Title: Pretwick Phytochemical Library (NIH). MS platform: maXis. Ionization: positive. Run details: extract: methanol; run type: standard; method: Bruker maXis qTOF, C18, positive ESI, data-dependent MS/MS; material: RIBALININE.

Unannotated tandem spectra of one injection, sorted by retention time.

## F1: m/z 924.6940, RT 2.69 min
mz	INTENSITY
922.0089	999
923.0111	312
677.9717	78
789.9796	63
791.0101	47
807.9639	36
921.8928	35
565.9574	34
563.9657	31
238.9682	30
718.9278	30
922.4367	30
921.8444	29
453.9524	28
499.1281	27
434.9532	27
212.9156	26
690.4780	26
756.6919	26
166.0249	26
433.9417	26
339.9374	25

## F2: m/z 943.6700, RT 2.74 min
mz	INTENSITY
135.0045	999
785.7239	879
442.8123	799
775.3094	779
233.0061	659
226.2804	599
730.9629	560
386.6942	500
452.8744	500
546.7821	500
809.6810	480
748.0548	360
810.7688	340
407.6712	300

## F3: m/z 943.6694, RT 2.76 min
mz	INTENSITY
533.8019	999
445.9849	735
847.6885	659
853.6210	622
746.5488	490
499.1817	188
321.9143	94

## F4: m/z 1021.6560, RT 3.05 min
mz	INTENSITY
944.0045	999
949.0903	400
611.9716	300
769.9766	300
537.2142	281
678.7088	272
799.3958	272
175.0297	263
735.7817	254
355.0796	236
944.9777	236
427.0364	227
654.7360	227
855.0454	218
945.9916	200
526.5059	91
248.1947	45
461.4621	45
917.3989	45

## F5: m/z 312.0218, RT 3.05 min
mz	INTENSITY
148.0607	999
119.0327	330
150.0763	330
101.9490	301
121.0475	294
216.9363	206
166.0890	132
227.1316	125
230.9388	118

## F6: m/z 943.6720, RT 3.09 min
mz	INTENSITY
657.7897	999
157.0831	957
606.3811	935
741.6939	850
821.0358	829
204.0590	808
787.7167	808
746.8032	766
490.9619	701
115.0344	553
559.8013	468
623.8548	446
751.7936	404
574.3751	234
97.8887	106

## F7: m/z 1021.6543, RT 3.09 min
mz	INTENSITY
943.9796	999
733.1653	500
465.4337	389
753.2077	351
740.3611	333
780.9778	314
944.9959	305
388.9871	268
977.7407	259
722.8387	240
697.8921	231
772.7289	194
586.7908	148
891.0211	139
678.3611	92
202.8468	46
251.8183	46
384.7280	46
499.0631	46
898.8984	46

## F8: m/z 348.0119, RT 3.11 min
mz	INTENSITY
148.0636	999
216.0948	429
230.8965	224
346.1621	182
327.1667	173
275.8481	169
302.8607	169
235.9563	164
173.0683	155
192.9806	155
149.0637	150
291.8989	128
248.8207	87
214.8629	23

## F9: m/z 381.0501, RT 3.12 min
mz	INTENSITY
249.1033	999
158.0650	648
174.0845	616
238.0798	595
306.1567	553
331.2241	553
112.9309	510
181.0740	500
262.1071	489
203.9426	478
294.8510	478
185.0729	425
199.0887	425
229.9267	415
282.1477	415
295.1860	393
320.9648	372
202.0851	340
283.1449	340
338.1838	340
341.2321	340
143.0555	330

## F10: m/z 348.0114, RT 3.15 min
mz	INTENSITY
148.0594	999
216.0899	642
188.0880	307
315.0591	234
189.0938	177
137.0590	173
217.0871	162
264.9181	144
163.8931	137
196.9603	133
147.0879	126
149.0614	126
288.1537	123
114.9705	119
306.8572	119
136.0543	115
173.8469	115
293.8098	108
148.1394	58
156.9785	47

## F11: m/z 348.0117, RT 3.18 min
mz	INTENSITY
148.0623	999
216.0873	503
217.0873	229
149.0622	212
188.0966	185
119.0349	139
220.9266	136
173.0709	131
300.8828	131
218.9372	117
144.9303	114
171.0711	103
163.0380	95
160.1160	90
189.0976	87
242.9256	84
136.0607	71
150.9480	60
327.3899	41
188.1779	30
194.9459	27

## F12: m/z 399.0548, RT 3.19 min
mz	INTENSITY
381.1760	999
224.1241	495
105.0367	486
232.9667	477
259.0261	441
313.2144	396
382.1794	396
214.0813	387
383.1839	378
345.2366	369
382.2495	369
272.0105	324
280.8688	324
192.1053	297
268.1346	288
344.8817	252
206.0970	234
250.1096	126
382.2806	108
159.1931	90
381.2501	90

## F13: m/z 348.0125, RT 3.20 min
mz	INTENSITY
148.0614	999
216.0874	724
217.1006	320
149.0651	271
214.9826	205
121.0498	171
136.0566	164
116.9637	160
188.0909	160
308.9281	143
114.1078	129
151.0752	129
218.0900	129
118.8417	122
172.9302	108
295.1998	108

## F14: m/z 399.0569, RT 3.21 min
mz	INTENSITY
382.1873	999
381.1777	895
282.1411	562
226.0861	510
149.0249	500
206.9236	489
174.0884	468
216.8865	458
217.0654	427
386.7806	427
165.0416	416
279.2534	416
256.9419	385
389.9066	375
181.1356	343
331.1894	323
230.1109	291
281.1424	281
251.1305	250
355.1960	229

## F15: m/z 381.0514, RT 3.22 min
mz	INTENSITY
282.1425	999
333.2751	616
188.0715	595
155.0889	585
266.1215	585
266.1664	553
238.0947	542
224.1210	531
254.1133	531
153.1000	500
256.0332	500
215.0904	478
357.1452	478
140.1047	457
220.1048	457
208.0674	446
154.0620	436
234.0918	436
274.9957	436
335.2036	436
120.0837	425
286.1231	425

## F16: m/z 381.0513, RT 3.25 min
mz	INTENSITY
238.0820	999
174.0921	974
207.1038	913
119.0760	752
281.1281	629
188.0728	617
359.2393	604
203.8003	592
144.0784	580
158.1007	580
267.0795	580
377.2575	567
125.0567	555
278.1168	555
186.9212	530
145.0859	518
158.0624	518
282.1357	518
276.6914	506
194.0907	493
206.0933	493
251.0955	481

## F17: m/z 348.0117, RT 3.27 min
mz	INTENSITY
148.0614	999
216.0889	533
188.0907	239
149.0642	152
217.0872	108
136.0596	101
199.0775	89
310.3780	83
189.0992	76
131.0404	71
121.0525	61
219.9131	58
149.1124	57
171.0659	57
143.9663	55
214.0556	55
136.0867	50
266.9692	48
148.0207	47
173.0579	47
240.8548	46
171.9417	42

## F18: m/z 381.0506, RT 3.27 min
mz	INTENSITY
174.0876	999
281.1313	949
282.1328	811
283.1462	791
206.0954	752
226.0860	593
149.0808	534
318.6833	534
117.9516	485
252.1026	475
161.0770	465
162.0915	465
223.0855	465
266.1276	455
167.0729	445
304.1403	435
235.0798	415
265.9880	415
160.8371	405
188.0807	405
143.0722	396
210.1022	396

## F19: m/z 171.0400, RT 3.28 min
mz	INTENSITY
134.9422	999
139.9541	474
153.9485	453
116.9336	360
115.0601	299

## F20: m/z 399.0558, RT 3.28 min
mz	INTENSITY
381.1754	999
382.1916	425
132.9841	204
159.0600	196
281.1369	196
116.0593	187
255.2220	183
346.1432	183
122.1009	175
278.1105	166
244.1027	162
267.9587	162
207.1040	150
365.1715	125
233.0366	117
251.1273	104
364.1681	104
209.2664	83
111.9580	79
341.1330	50
261.1574	21

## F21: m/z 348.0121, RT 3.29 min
mz	INTENSITY
148.0617	999
216.0891	640
217.0886	162
149.0658	130
136.0638	120
188.0923	118
121.0652	85
173.0684	78
145.8567	77
116.1001	75
174.0806	75
119.0315	72
148.1007	69
126.8886	67
117.9993	66
202.9066	56
183.0695	54
132.1341	51
148.0315	51
285.1749	51
132.9154	50
286.9219	48

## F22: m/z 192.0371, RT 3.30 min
mz	INTENSITY
150.0927	999
107.0741	747
162.1003	525
98.0070	464
108.0794	464
122.0665	454
141.9698	454
106.0592	434
128.9596	424
181.0702	414
120.0817	363
136.9519	343
154.9478	343

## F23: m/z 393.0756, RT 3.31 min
mz	INTENSITY
178.9885	999
245.1052	817
391.1850	817
280.9090	799
303.1763	799
149.0216	781
263.0619	726
120.9075	690
148.9739	672
341.3685	672
320.2773	617
256.8846	254
358.4143	91

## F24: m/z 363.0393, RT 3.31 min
mz	INTENSITY
214.0732	999
268.8654	494
215.1374	362
326.0807	318
194.1005	132
162.9200	55
279.1355	55
316.6651	55

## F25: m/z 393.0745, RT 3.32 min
mz	INTENSITY
262.1008	999
148.0789	852
220.9386	770
128.9596	754
184.0780	737
218.9109	688
228.0536	688
295.2034	688
107.9657	639
211.9034	639
154.9878	606
136.1565	557
246.1158	508
327.7972	409
292.8588	360
291.9433	311
180.0605	82

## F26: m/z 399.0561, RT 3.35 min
mz	INTENSITY
381.1781	999
379.1621	608
281.1268	412
255.1233	378
313.2070	351
382.1740	284
384.1936	277
206.0926	270
282.1009	263
188.0660	257
251.9890	257
266.1180	257
282.1410	257
335.1563	250
252.1028	243
321.1573	243
239.0850	229
293.1277	229
273.0882	223
295.1518	223
254.9072	209
204.9328	203

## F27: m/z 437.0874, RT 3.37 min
mz	INTENSITY
430.1385	999
290.1703	979
344.0390	919
363.2718	879
434.8446	719
408.2659	699
165.8529	460
189.1372	460
239.0878	380

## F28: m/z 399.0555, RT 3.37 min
mz	INTENSITY
381.1784	999
382.1878	740
188.0660	525
117.0669	429
363.1658	429
199.0043	385
261.0767	385
127.0117	363
276.0990	355
300.8997	355
206.0902	340
194.7789	333
244.9676	333
377.1298	326
281.1220	303
268.1148	296
367.9870	296
214.0786	289
166.8849	281
189.1044	274
339.2310	266
221.1068	259

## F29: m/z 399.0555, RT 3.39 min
mz	INTENSITY
381.1839	999
206.1002	432
282.1391	306
267.1153	264
240.1023	210
382.1838	200
262.8807	164
138.0532	158
164.0763	158
218.0838	158
327.9481	158
251.1604	155
308.1272	155
182.0554	151
101.0567	148
233.1063	142
315.3590	142
190.0800	139
376.1141	135
379.1618	135
132.0424	132
295.1960	132

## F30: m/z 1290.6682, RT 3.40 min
mz	INTENSITY
370.1093	999
372.1950	476
371.1015	467
812.6454	430
135.0091	401
1059.5856	383
1092.9695	383
419.1310	364
107.9675	355
733.8066	345
943.9766	345
1263.6202	327
379.1928	299
972.9171	261
958.5679	252
953.6507	243
980.9606	224
743.8201	215
812.1973	215
1041.2405	149
809.7034	140
956.6278	131

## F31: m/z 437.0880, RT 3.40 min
mz	INTENSITY
191.0829	999
267.0275	942
265.0570	913
208.9438	856
403.1588	742
220.1313	656

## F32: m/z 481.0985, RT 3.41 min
mz	INTENSITY
236.0906	999
144.0760	892
403.1667	856
306.2643	767
236.8344	642
423.2729	624
296.8328	607
216.0780	589
369.0875	392
477.8166	392
239.2433	89

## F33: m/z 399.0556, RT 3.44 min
mz	INTENSITY
381.1774	999
382.1859	251
282.1326	183
281.1312	143
206.0938	135
383.1861	135
238.0842	123
235.1070	96
267.1207	95
188.0644	93
223.7428	88
99.8819	86
132.0493	86
297.1622	85
381.2776	85
159.1026	80
142.0692	78
190.0818	78
253.0991	78
210.0876	76
240.1046	76
191.0912	75

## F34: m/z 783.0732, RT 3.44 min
mz	INTENSITY
403.1607	999
404.1625	542
217.0857	217
403.3627	159
404.4587	159
120.9862	155
373.7287	155
405.1795	155
220.9383	151
272.0464	132
660.7230	132
462.8182	128
421.1709	124
547.9928	124
403.2548	120
520.8580	116
302.0437	105
635.0549	101
403.1109	97
468.8234	97
560.8849	97
403.2108	77

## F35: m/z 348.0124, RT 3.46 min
mz	INTENSITY
148.0625	999
216.0884	544
188.0932	160
136.0617	100
217.0906	93
149.0645	81
119.0347	49
121.0526	37
173.0696	33
137.0677	26

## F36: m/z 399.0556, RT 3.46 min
mz	INTENSITY
381.1805	999
382.1839	329
282.1313	228
188.0650	157
202.0908	143
283.1436	118
281.1199	97
238.0894	92
266.1070	91
383.1880	88
266.1156	85
283.9123	80
242.9845	75
115.0516	69
234.0886	69
182.2194	67
390.8502	67
190.0849	66
252.0944	65
383.9518	64
232.1108	62
304.0916	62

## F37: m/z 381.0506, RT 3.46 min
mz	INTENSITY
206.1044	999
174.0945	950
282.1335	909
238.0880	835
225.0816	762
207.0937	647
266.1181	565
188.0690	541
173.1652	491
211.0639	467
320.7652	467
246.0438	459
223.1356	450
235.0907	442
251.0705	442
352.0371	442
234.0880	434
283.1497	434
120.0489	426
129.0657	426
273.1310	409
275.1115	409

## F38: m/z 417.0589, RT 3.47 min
mz	INTENSITY
252.1240	999
367.1656	882
229.0825	606
225.1063	542
174.0831	500
192.0961	489
245.1019	489
162.0965	478
188.0660	468
191.8570	468
210.1137	468
244.1089	468
371.2322	468
147.0440	436
244.1431	436
136.0728	425
143.0864	414
150.0495	414
312.1231	404
286.8441	393
396.2040	393
135.0485	383

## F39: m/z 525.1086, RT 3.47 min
mz	INTENSITY
345.8988	999
293.0902	842
248.1180	789
296.8674	771
346.3024	771
156.9460	736
235.8341	736
293.9870	736
354.3038	718
304.3138	649
451.0172	649
216.0900	596
160.9860	578
516.3124	543
521.6445	526
206.9207	491
347.4256	491
280.9155	473
407.1252	386
347.6630	333
346.9583	315
522.2765	245

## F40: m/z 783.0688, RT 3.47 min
mz	INTENSITY
403.1638	999
404.1642	448
405.1761	142
348.1494	110
633.7520	108
297.2448	101
404.9835	86
617.0585	83
300.8759	81
343.9398	81
388.0890	81
317.0014	74
162.0357	70
343.7995	67
471.1493	65
591.0222	61
268.9500	59
414.8802	59
730.0220	56
472.7491	52
262.9649	50
370.1133	50

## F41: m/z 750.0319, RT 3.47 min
mz	INTENSITY
403.1688	999
122.8344	354
404.1613	348
485.8775	322
187.0357	316
492.9046	264
541.9994	258
731.7169	239
311.1358	232
370.1172	232
299.3691	219
460.8339	206
389.0227	193
705.0193	155
554.8072	148
364.6886	122
506.9755	116
561.1257	64
541.9531	58
282.8262	39
244.7608	32
580.8162	32

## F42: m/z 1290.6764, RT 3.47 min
mz	INTENSITY
370.1125	999
578.1931	342
1019.0500	337
371.1325	247
892.7039	247
1168.3156	213
613.8589	196
752.7112	191
363.0561	174
525.7756	152
337.0940	146
937.6713	123
577.7098	118
856.2100	112
1102.6445	112
373.3905	101
493.1697	28

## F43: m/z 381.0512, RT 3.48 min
mz	INTENSITY
174.0956	999
281.1343	684
282.1294	630
283.1416	476
321.1547	433
202.0867	427
363.1695	401
158.0976	369
170.0582	331
254.1040	331
324.3362	315
267.1224	294
349.1454	294
206.1013	283
160.0657	278
240.9938	278
333.1373	273
155.8881	267
226.0891	267
353.0312	267
182.0985	262
319.1739	256

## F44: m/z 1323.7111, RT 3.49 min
mz	INTENSITY
403.1600	999
404.1668	318
405.1558	220
313.2775	101
253.3020	92
611.2581	82
1019.7429	80
323.3619	78
903.1948	76
275.3327	75
680.7328	75
943.7759	75
421.1723	73
772.6412	73
320.6940	68
403.2592	64
176.1163	62
989.6957	59
280.2921	57
403.0274	53
750.2235	53
403.3022	52

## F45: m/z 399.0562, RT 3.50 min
mz	INTENSITY
381.1806	999
382.1826	229
282.1366	109
206.0965	101
266.1157	62
283.1437	59
234.0917	56
281.1288	52
238.0874	52
363.1719	41
383.1863	39
267.1203	35
174.0891	32
240.1022	28
202.0891	27
188.0716	27
254.1102	24

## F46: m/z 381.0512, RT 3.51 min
mz	INTENSITY
238.0806	999
206.0980	946
188.0710	910
174.0904	884
282.1341	811
159.0633	727
234.0919	575
254.1063	491
283.1444	460
281.1282	455
266.1216	439
321.1524	418
363.1683	371
136.0764	335
364.1762	335
255.1132	329
353.1792	329
158.0952	324
143.0706	319
349.1474	314
306.1430	303
243.1274	288

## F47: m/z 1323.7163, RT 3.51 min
mz	INTENSITY
403.1627	999
404.1649	263
373.3446	127
401.1678	105
913.1276	105
402.9996	97
1234.9564	96
266.1310	90
946.6462	86
135.0001	75
505.5339	74
946.4013	72
270.8467	68
1086.5055	68
1148.9208	68
387.4504	64
405.1628	64
665.7470	64
399.8693	63
406.6918	63
348.1385	61
402.2528	59

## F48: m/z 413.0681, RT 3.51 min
mz	INTENSITY
194.8432	999
313.1474	999
238.0930	926
272.8780	926
138.0862	908
206.0914	890
173.0946	817
297.1352	781
243.0840	763
246.9689	763
265.1093	763
381.2970	763
158.0977	745
189.0172	727
170.1743	708
188.0716	708
234.0915	708
338.2170	708
266.0933	690
282.1312	690
298.0244	690
301.1834	690

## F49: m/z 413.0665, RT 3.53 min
mz	INTENSITY
381.1801	999
266.1168	827
282.1399	741
214.0876	589
238.0848	576
188.0681	562
283.1484	542
234.0937	516
382.1914	503
194.0910	443
363.1705	424
336.8931	390
241.1123	384
206.0970	370
252.0997	370
314.1306	364
350.1577	351
134.0927	338
158.0951	331
219.9810	331
280.0822	324
359.9116	324

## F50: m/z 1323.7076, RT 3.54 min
mz	INTENSITY
403.1595	999
404.1653	498
300.9519	228
699.8290	207
352.0970	195
135.0069	178
769.8997	166
344.8485	153
1040.7601	149
403.4470	145
421.1836	137
230.0626	129
107.9615	124
289.7267	124
668.5381	120
1213.8612	120
615.8183	116
977.1878	116
105.9956	112
405.1622	112
1066.1533	108
810.6448	104

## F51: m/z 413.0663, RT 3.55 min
mz	INTENSITY
381.1817	999
234.0896	255
266.1198	214
206.0966	209
282.1357	173
382.1769	163
238.0847	143
395.1930	135
281.1367	133
335.1689	121
283.1456	119
346.1365	99
240.1021	89
363.1739	85
188.0668	84
298.1065	82
239.0911	80
192.1022	70
328.1320	69
364.1620	68
246.0905	66
162.0889	65

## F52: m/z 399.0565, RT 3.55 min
mz	INTENSITY
381.1807	999
379.1601	477
397.1760	441
382.1851	414
335.1729	328
380.1603	320
333.1625	288
135.1040	270
273.1078	261
319.1501	261
383.1981	261
385.0522	252
143.0673	247
236.9386	247
363.1672	247
275.1073	243
144.0778	234
231.1006	234
238.0950	234
283.1368	234
309.2393	234
378.3409	225

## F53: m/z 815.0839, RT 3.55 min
mz	INTENSITY
403.1595	999
404.1647	451
390.2876	225
554.1133	217
353.4125	200
382.9111	191
350.8915	187
558.1639	187
360.1228	183
599.8024	183
420.8402	174
639.0486	174
513.9858	170
156.9809	166
435.1877	166
674.9753	166
436.8602	157
417.1736	149
436.1990	149
593.8898	149
154.0941	145
583.3297	132

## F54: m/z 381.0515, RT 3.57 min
mz	INTENSITY
282.1335	999
188.0701	515
238.0855	452
281.1290	451
283.1427	444
363.1702	436
240.1023	411
206.0954	387
174.0907	373
234.0896	372
266.1160	343
254.1082	230
255.1112	222
214.0863	211
202.0871	194
251.1201	183
170.0648	174
267.1159	174
321.1550	167
162.0912	164
207.1013	159
322.1551	150

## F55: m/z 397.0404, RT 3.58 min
mz	INTENSITY
381.1819	999
379.1605	775
352.1732	706
319.1435	638
335.1832	632
188.0776	620
361.1563	609
351.1683	574
275.1454	540
301.1236	477
281.1291	465
255.1149	419
311.1142	391
333.1587	385
276.1258	362
310.1133	356
220.0813	339
267.1253	339
144.0833	333
150.0617	327
125.0612	304
245.1081	304

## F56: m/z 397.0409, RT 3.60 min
mz	INTENSITY
352.1715	999
381.1793	967
379.1633	854
335.1691	768
380.1687	627
204.0828	600
351.1689	568
276.1222	513
361.1496	509
310.1068	477
188.0686	445
235.0827	418
282.1368	404
303.1501	404
331.1277	400
291.1920	395
278.1189	391
227.0767	386
301.1300	386
275.1464	363
296.0860	363
307.1481	336

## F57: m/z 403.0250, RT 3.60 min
mz	INTENSITY
365.7611	999
188.0769	835
382.1832	753
400.2082	737
383.1838	671
202.0907	655
195.9057	606
205.1494	524
284.1370	442
399.1886	409
267.7437	393
256.0429	344
398.2785	213
257.8933	164
252.9725	82

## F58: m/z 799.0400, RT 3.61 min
mz	INTENSITY
419.1339	999
420.1357	977
695.6754	400
389.8317	355
421.2406	355
421.3304	289
430.9691	274
175.0323	259
367.1823	259
421.1367	259
578.0206	259
403.1750	237
688.7634	237
631.1391	222
737.7860	222
404.1588	207
570.9367	207
618.0723	200
605.2400	192
374.9034	178
419.2821	178
544.0121	178

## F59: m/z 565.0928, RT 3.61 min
mz	INTENSITY
381.1718	999
403.1615	975
346.1542	389
361.1472	357
112.9901	349
383.1765	333
131.0085	317
188.0687	317
270.7973	293
229.9418	285
370.8641	285
380.8304	278
382.1777	278
404.1581	278
381.0168	262
255.2124	230
344.8594	206
239.0942	190
160.8421	127
403.2950	103
170.0885	95
541.8232	79

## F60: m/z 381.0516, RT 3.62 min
mz	INTENSITY
282.1354	999
351.1687	688
206.0965	644
281.1279	635
283.1416	559
238.0857	507
266.1166	397
234.0915	327
188.0717	292
240.1006	286
363.1662	273
352.1750	256
254.1063	249
162.0916	218
170.0607	208
174.0930	207
267.1198	206
255.1109	184
252.0992	182
321.1569	180
251.1190	172
143.0726	171

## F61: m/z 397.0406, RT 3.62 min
mz	INTENSITY
351.1697	999
352.1576	988
361.1535	762
379.1700	739
311.1184	704
204.0807	563
335.1759	563
188.0722	432
380.1728	429
254.1147	379
249.1339	360
266.1198	325
333.1517	321
122.0958	318
353.1602	302
234.0932	283
307.1417	283
234.1276	279
282.1444	279
308.1460	249
336.1820	249
277.1275	237

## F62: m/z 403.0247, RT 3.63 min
mz	INTENSITY
382.1755	999
245.8565	781
400.1715	727
205.0839	672
288.1129	617
135.0763	581
401.2113	472
355.2259	418
221.1041	382
204.1927	91

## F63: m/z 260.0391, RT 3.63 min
mz	INTENSITY
242.1186	999
188.0709	979
134.0602	575
146.0596	420
160.0738	420
200.1038	420
200.0676	393
144.0810	362
212.0676	307
106.0638	289
189.0742	286
213.0765	238
196.1175	231
128.0638	200
109.0873	196
145.0884	193
214.1187	179
154.0621	176
154.0793	176
121.9294	172
202.0483	172
115.1242	169
